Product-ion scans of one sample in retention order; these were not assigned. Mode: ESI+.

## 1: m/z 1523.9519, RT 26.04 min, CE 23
strong (>30%): 1501.3148 1276.3064 616.1494 559.1115 510.5819 494.8905 339.3882 260.6208 156.0118

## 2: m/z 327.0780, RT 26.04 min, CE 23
strong (>30%): 327.0781
medium (5-30%): 163.1767 112.9999

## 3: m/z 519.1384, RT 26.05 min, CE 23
strong (>30%): 515.6172 299.0628 281.0514 184.6381 96.4254 93.5937 58.1764

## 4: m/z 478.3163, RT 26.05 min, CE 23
strong (>30%): 286.1792 259.7134 203.1290 156.8486 145.9463 142.0821 115.9073 114.8904 110.0762 90.0712

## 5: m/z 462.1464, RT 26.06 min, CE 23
strong (>30%): 409.0198 335.8436 323.7289 305.6854 301.8078 295.2018 283.9396 234.0571 187.8378 54.9736

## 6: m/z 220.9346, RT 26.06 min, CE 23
strong (>30%): 90.9767
medium (5-30%): 175.1550 169.0468 85.0814 70.0724 53.9370

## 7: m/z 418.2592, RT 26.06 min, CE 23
strong (>30%): 397.6774 369.9793 318.2329 308.9355 302.2237 199.9811 91.8575 88.9782 70.0144

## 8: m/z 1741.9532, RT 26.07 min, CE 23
strong (>30%): 1225.7024 1104.3933 989.3893 827.0739 790.0070 647.1792 566.8763 386.3269 375.0190 292.9784

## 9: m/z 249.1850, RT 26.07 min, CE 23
strong (>30%): 249.1848
medium (5-30%): 243.1729 172.0922 156.9462 89.8911

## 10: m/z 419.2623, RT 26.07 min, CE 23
strong (>30%): 356.4862 254.1100 175.3676 150.1013 128.2935 102.3559 101.6209 84.7105 82.1472 81.3355 81.3325 80.7600 78.7489 78.3429 77.1125 76.4392 70.4292 60.6277 50.3105

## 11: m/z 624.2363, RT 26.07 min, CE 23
strong (>30%): 597.8760 492.8007 345.2547 295.1041 271.8450 260.2328 221.0853 208.9072 181.0262 105.8603 105.0411 81.0838

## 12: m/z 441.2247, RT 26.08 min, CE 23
strong (>30%): 441.2245
weak (<5%): 409.3179 398.1196 372.9019 139.9407 135.0468 115.8951

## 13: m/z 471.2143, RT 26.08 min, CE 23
strong (>30%): 471.2147
medium (5-30%): 364.0437 294.7635 115.0394 66.0655 55.8983 54.0745

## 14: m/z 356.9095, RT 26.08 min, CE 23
strong (>30%): 287.0081 196.9527 190.9335 104.1136 71.9956 63.0918 62.0471 59.0731

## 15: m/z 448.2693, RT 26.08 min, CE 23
strong (>30%): 182.6841 176.7292 161.8825 127.2931 114.6208 114.6132 77.1204 77.0228 73.3315 62.6891

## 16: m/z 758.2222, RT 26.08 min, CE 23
strong (>30%): 503.1074 429.0890 415.0363 359.0283 355.0701 299.0616 281.0511
medium (5-30%): 341.0184 295.1040 239.0949 225.0434 221.0842 167.0559 149.0450
weak (<5%): 382.1906 369.1222 356.0715 85.9381

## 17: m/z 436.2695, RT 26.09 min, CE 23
strong (>30%): 172.1628 149.7397 149.2252 111.8053 109.1066 97.9057 89.2425 86.7523 73.5465 64.8334 56.5253 56.2631 55.2894 53.4368

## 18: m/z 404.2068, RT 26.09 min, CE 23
strong (>30%): 401.9120 349.1074 305.0834 238.0419 202.0889 201.1468 182.2003 154.0794 105.0432 92.8969 88.9783 88.0546 60.0880

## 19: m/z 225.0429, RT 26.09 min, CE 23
strong (>30%): 225.0431 202.0658 182.9628 156.1056 146.0969 88.9780 52.9783 51.0075

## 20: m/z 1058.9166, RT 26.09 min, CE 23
strong (>30%): 432.1520 394.2318 249.2064 202.0887 132.1316

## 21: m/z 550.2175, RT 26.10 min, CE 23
strong (>30%): 485.3109 263.9454 156.8517 149.5267 118.3535 96.5016 81.7733 80.7584

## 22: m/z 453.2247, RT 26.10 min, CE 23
strong (>30%): 453.2243
medium (5-30%): 409.9376 371.1299 227.2422 138.8588

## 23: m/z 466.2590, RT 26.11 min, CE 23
strong (>30%): 394.7069 355.1321 202.0656 160.0171 144.1854 104.9252

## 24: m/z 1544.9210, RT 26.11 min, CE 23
strong (>30%): 1102.1279 1076.9174 703.8924 548.2811 481.7726 422.9323 312.3394 308.7979 296.6372 276.0847 235.9905 194.2495

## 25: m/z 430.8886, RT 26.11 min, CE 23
strong (>30%): 361.0237 360.0280 340.9470 201.1990 88.9782 57.9980 50.0065

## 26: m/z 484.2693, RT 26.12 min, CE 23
strong (>30%): 484.2737 418.2245 373.8547 347.7648 308.1352 267.7581 261.9638 123.8749 103.9337

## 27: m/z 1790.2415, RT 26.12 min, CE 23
strong (>30%): 1497.2896 681.8539 343.4182 275.4568 202.0887 180.2178 178.8726 166.8852 165.8845 159.6560

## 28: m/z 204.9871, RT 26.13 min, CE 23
strong (>30%): 204.9867
medium (5-30%): 179.1864 124.1599 88.9782 68.0587 59.9041

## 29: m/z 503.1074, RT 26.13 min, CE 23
strong (>30%): 415.0367 299.0617 281.0508 149.0454
medium (5-30%): 444.0679 436.8168 305.2244 165.8008 124.1569 118.8639

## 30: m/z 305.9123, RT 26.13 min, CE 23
strong (>30%): 257.0133 254.7315 202.0656 119.9539

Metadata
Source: Homo sapiens
Acquired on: Thermo Orbitrap Exploris 240
Preparation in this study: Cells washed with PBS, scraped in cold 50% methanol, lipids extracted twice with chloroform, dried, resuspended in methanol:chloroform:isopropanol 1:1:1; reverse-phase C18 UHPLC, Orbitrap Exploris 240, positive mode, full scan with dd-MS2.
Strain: HFF-hTERT fibroblasts
Material: cultured fibroblast cells
Treatment: mock infection
Time: 72 hours post infection
Sample: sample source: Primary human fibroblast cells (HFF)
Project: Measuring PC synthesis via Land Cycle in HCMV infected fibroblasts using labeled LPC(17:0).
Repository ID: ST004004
